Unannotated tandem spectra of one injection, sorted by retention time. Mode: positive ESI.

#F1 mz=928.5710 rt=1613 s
183.891 36
221.144 13
268.025 76
279.982 20
280.827 25
293.968 18
297.255 21
300.181 12
300.891 26
314.848 15
315.876 24
324.212 61
324.935 100
326.099 50
364.129 13
454.484 52
458.048 17
461.798 21
462.667 13
502.229 24
503.180 12
513.954 26
530.111 21
534.259 51
535.211 12
558.779 17
559.486 13
560.091 20
586.489 14
597.420 23
603.414 23
702.982 14
784.487 13
792.211 12
793.083 14
868.439 12

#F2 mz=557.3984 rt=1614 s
149.030 27
175.176 3
238.844 8
239.235 14
240.124 14
277.055 15
278.083 10
282.270 4
295.199 20
296.156 18
297.102 5
333.113 48
334.140 65
334.719 3
389.231 47
390.140 100
397.396 15
397.714 3
445.318 24
446.342 83
502.274 14
502.601 6
541.434 5

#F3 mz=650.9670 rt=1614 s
86.019 14
149.117 16
225.165 10
284.776 14
354.702 13
355.077 11
358.931 37
369.674 11
382.707 45
383.096 13
398.126 19
423.716 12
424.823 74
439.678 19
440.094 16
442.948 13
466.780 63
467.202 17
477.717 26
481.894 52
482.736 18
484.675 11
498.707 17
500.042 19
508.905 100
509.429 10
517.293 11
521.814 14
524.052 48
550.634 43
550.995 92
551.443 38
553.071 11
583.007 12
591.726 17
632.584 9

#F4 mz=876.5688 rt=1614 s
84.915 6
86.059 16
98.016 3
123.088 4
146.899 38
183.947 43
185.140 8
272.771 8
273.811 6
305.860 7
362.793 4
475.027 4
502.441 4
534.343 4
563.159 4
566.006 3
574.112 6
592.530 4
603.362 15
603.673 17
624.808 3
625.616 100
626.280 3
629.110 4
664.264 3
682.493 4
693.153 6
693.583 8
693.920 3
738.718 6
749.621 49
760.737 4
802.624 4
808.292 5
808.608 82
834.319 4

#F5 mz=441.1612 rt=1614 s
56.929 8
95.024 3
99.107 88
158.958 6
181.013 3
327.057 10
328.047 39
329.068 80
352.161 34
384.203 27
385.148 100

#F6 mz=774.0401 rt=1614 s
184.065 100
185.130 3
225.019 3
314.367 61
354.915 5
382.815 6
397.946 3
424.808 11
439.776 6
466.978 13
481.898 5
508.868 17
512.902 7
524.908 6
540.763 7
541.125 4
550.977 5
577.091 10
589.841 5
604.059 6
650.606 7
714.053 9

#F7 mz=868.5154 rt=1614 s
86.060 100
102.107 21
104.078 67
184.069 88
267.928 75
280.084 21
293.948 44
326.937 17
327.315 23
345.137 78
363.152 68
385.036 18
447.325 25
452.482 18
454.377 25
502.363 67
506.288 47
506.727 59
509.916 16
511.064 21
512.432 24
516.356 28
518.112 35
518.445 34
524.953 16
534.503 26
560.351 26
584.308 20
685.485 58
697.313 16
749.589 19
783.652 26
791.591 31
809.550 45
809.907 16
850.588 18

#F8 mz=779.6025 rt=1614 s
86.091 12
116.148 5
142.149 3
146.927 8
184.020 18
185.064 4
315.360 13
316.274 12
556.449 4
574.525 4
596.565 100
638.608 11
720.453 30
720.779 22
762.296 71

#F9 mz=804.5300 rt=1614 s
86.110 11
142.028 16
146.948 19
184.082 37
439.247 17
495.360 86
550.956 3
551.364 100
599.531 8
607.504 77
621.541 76
663.536 42
745.529 35

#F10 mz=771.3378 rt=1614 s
86.048 4
184.050 100
185.088 17
314.338 42
395.063 7
754.316 14

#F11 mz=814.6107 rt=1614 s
124.961 3
184.108 100
185.077 31
186.019 23
187.039 4

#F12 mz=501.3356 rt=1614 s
56.983 29
57.929 8
71.015 4
86.104 100
95.097 4
121.031 5
124.998 16
133.080 5
149.058 32
150.110 15
162.992 28
180.866 5
181.186 5
183.057 5
184.059 9
239.024 23
240.055 18
264.230 17
277.110 16
277.995 15
295.191 22
296.098 47
297.085 16
308.210 7
333.177 28
334.111 40
361.311 5
389.169 12
390.260 53
443.346 75
444.970 3
445.357 4
446.325 27
485.366 4

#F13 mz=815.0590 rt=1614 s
86.062 11
124.976 3
184.088 100
184.913 12
185.213 8
186.047 7
502.340 18
506.292 8

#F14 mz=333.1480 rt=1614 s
57.001 35
99.060 3
109.119 4
121.094 8
149.000 12
154.998 5
183.059 100
184.024 66
225.027 4
238.851 3
239.222 4
240.008 4
259.048 5
277.081 47

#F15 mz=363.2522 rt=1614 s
56.984 39
148.980 100
251.006 49
307.164 28

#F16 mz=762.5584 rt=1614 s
184.170 100
185.033 31
186.059 13
762.557 10

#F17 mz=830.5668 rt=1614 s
124.994 4
146.966 22
184.097 100
184.983 10
570.454 4
570.759 3
625.478 8
647.619 96
771.523 28

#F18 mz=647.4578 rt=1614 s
385.199 6
441.294 33
479.206 5
535.435 36
591.496 100

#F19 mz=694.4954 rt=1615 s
184.118 15
439.062 8
495.308 65
551.372 61
552.278 3
552.826 5
553.566 21
570.548 23
607.359 100
663.137 4
663.504 49

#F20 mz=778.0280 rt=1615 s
184.066 5
314.319 14
315.377 24
761.328 100

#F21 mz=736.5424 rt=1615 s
86.108 5
146.931 3
184.135 100
185.038 18
186.063 10
495.300 10
496.291 21
496.838 3
551.392 15
552.344 32
607.542 8
608.471 23
664.462 18

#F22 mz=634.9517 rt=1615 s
66.978 8
80.972 11
95.082 16
97.023 5
109.094 10
123.135 6
135.044 7
137.095 4
147.154 5
163.007 5
245.147 7
263.252 9
335.341 5
337.270 100
339.323 5
356.699 13
382.788 7
384.804 38
398.774 5
399.730 12
400.696 4
410.666 4
426.458 11
426.888 18
440.872 5
441.687 10
455.873 5
468.770 27
482.749 6
483.698 12
510.906 24
525.838 18
552.930 26
599.491 67
600.093 6
617.530 5

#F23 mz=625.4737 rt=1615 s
67.046 5
72.939 4
83.066 4
91.037 5
93.078 4
95.053 5
97.085 9
111.131 4
121.063 5
133.122 4
149.058 13
167.122 9
220.968 33
222.129 16
225.016 38
225.988 17
226.761 5
239.149 41
240.071 22
295.111 19
296.136 17
298.957 13
300.062 19
313.093 4
339.290 10
360.125 5
369.062 6
370.189 8
457.236 6
513.411 72
569.457 100

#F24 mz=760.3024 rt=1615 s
86.098 4
184.147 100
185.052 29
186.016 12
315.363 3
316.362 4

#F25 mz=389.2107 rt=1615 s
57.014 100
57.962 19
70.939 3
87.994 3
99.018 4
102.052 3
121.083 4
122.091 5
130.054 4
135.119 7
136.048 3
147.996 3
149.093 42
150.081 28
183.000 37
183.999 41
185.068 7
202.100 6
224.245 3
225.087 10
226.029 9
239.156 28
239.971 73
241.058 23
277.012 14
278.051 55
287.007 3
292.338 30
330.250 4
334.088 34
354.954 5
355.400 4
357.076 5

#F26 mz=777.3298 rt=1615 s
86.022 6
183.956 8
314.217 6
315.258 14
316.260 18
596.586 40
720.638 22
762.377 100

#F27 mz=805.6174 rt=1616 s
86.015 10
142.100 5
146.909 17
183.991 20
185.086 3
440.183 3
495.247 13
496.346 25
551.319 14
552.377 27
600.490 7
607.455 7
608.398 27
621.571 5
622.628 100
664.471 14
746.608 47

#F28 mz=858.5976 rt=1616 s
86.117 18
146.888 32
184.045 46
283.907 5
478.265 3
653.594 11
675.521 100
799.562 23

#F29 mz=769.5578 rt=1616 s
86.101 4
184.099 100
185.052 15
341.344 3
342.259 3
628.604 12

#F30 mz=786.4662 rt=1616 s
86.925 17
183.109 11
183.799 100
502.379 5
506.418 5
524.432 11
603.665 5

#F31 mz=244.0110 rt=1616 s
54.944 77
57.057 3
57.897 3
73.036 25
81.074 3
83.057 100
112.075 6
131.920 5
146.081 4
157.864 3
159.972 18
162.018 3
187.956 5
197.871 4
215.930 6
216.232 5
226.095 7

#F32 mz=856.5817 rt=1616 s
86.051 15
146.970 17
184.080 40
184.930 4
314.283 28
513.224 3
651.555 15
673.616 100
797.568 26

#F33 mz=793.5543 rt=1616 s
86.076 5
184.121 100
184.987 14
652.543 11
734.514 4

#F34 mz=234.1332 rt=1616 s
44.950 22
57.036 11
69.072 4
70.998 4
84.932 5
88.981 16
98.934 8
101.008 8
111.085 61
122.005 4
127.057 4
128.993 7
136.102 4
137.118 6
145.172 5
146.987 25
155.062 92
159.945 4
161.001 4
164.114 3
171.994 5
173.141 100
173.899 4
177.999 8
178.966 6
184.137 4
188.166 4
192.058 4
198.065 4
199.074 17
206.200 15
216.955 14
217.257 98

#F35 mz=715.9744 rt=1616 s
184.117 11
356.717 45
384.834 100
397.015 8
398.810 18
399.955 12
400.726 12
426.139 10
426.874 93
441.918 35
455.821 9
467.910 8
468.858 77
472.671 14
483.914 52
484.853 10
494.739 8
495.805 11
510.947 96
511.885 8
514.761 36
515.804 11
521.758 12
522.077 8
526.975 10
536.800 15
537.877 9
541.841 12
542.985 33
549.886 7
551.884 8
563.936 17
564.850 16
579.028 65
591.942 22
606.001 68

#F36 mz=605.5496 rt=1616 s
67.051 34
69.014 51
70.075 6
71.042 38
72.000 8
79.005 8
81.002 78
82.094 14
83.099 51
84.012 10
85.091 40
93.070 22
95.099 100
96.110 23
97.071 53
98.063 12
109.118 65
110.052 7
111.059 30
112.084 7
113.064 8
120.957 23
123.060 32
125.074 7
136.138 6
137.147 19
149.084 17
165.108 9
247.140 7
249.189 12
263.192 6
265.194 32
266.299 13
267.232 37
321.353 6
341.336 10

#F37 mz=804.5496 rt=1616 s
86.033 11
142.077 13
146.984 14
184.091 20
185.049 3
439.112 5
440.249 3
495.264 23
496.287 45
551.359 26
552.394 51
600.577 6
607.408 17
608.484 53
621.414 4
621.741 4
622.581 100
663.529 6
664.207 4
664.571 25
746.548 46

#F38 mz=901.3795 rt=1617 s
88.056 30
142.110 100
183.041 12
238.247 9
281.119 14
297.063 23
307.165 12
312.137 10
324.942 10
325.283 18
357.130 12
361.224 7
372.205 18
412.341 8
436.163 7
468.329 14
469.539 7
503.184 9
506.408 7
532.960 12
565.346 17
578.192 7
580.765 7
590.605 12
608.967 8
642.085 11
675.879 13
696.372 13
751.977 11
761.314 14
784.758 14
786.797 9
788.483 7
821.052 11
833.819 8
859.341 9

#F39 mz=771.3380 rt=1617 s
86.058 4
146.927 5
184.099 100
185.083 18
315.329 4
649.585 21
756.347 3

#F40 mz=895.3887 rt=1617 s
104.068 30
105.097 9
142.100 100
149.079 34
183.966 19
189.146 10
250.059 30
265.915 8
267.952 15
285.015 8
288.962 10
311.374 12
340.380 10
354.981 17
442.851 10
455.457 12
461.973 18
477.281 9
504.026 15
507.440 12
514.408 15
526.285 16
552.417 9
567.781 8
588.222 17
590.847 13
628.195 10
629.034 10
751.383 15
751.765 9
792.198 34
807.580 8
810.651 15
835.171 15
836.278 23
863.019 8

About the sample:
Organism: Homo sapiens
MS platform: Orbitrap Eclipse
Preparation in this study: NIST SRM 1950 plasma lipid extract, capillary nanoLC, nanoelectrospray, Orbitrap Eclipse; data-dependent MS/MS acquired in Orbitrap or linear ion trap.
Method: MS/MS in quadrupole linear ion trap
Material: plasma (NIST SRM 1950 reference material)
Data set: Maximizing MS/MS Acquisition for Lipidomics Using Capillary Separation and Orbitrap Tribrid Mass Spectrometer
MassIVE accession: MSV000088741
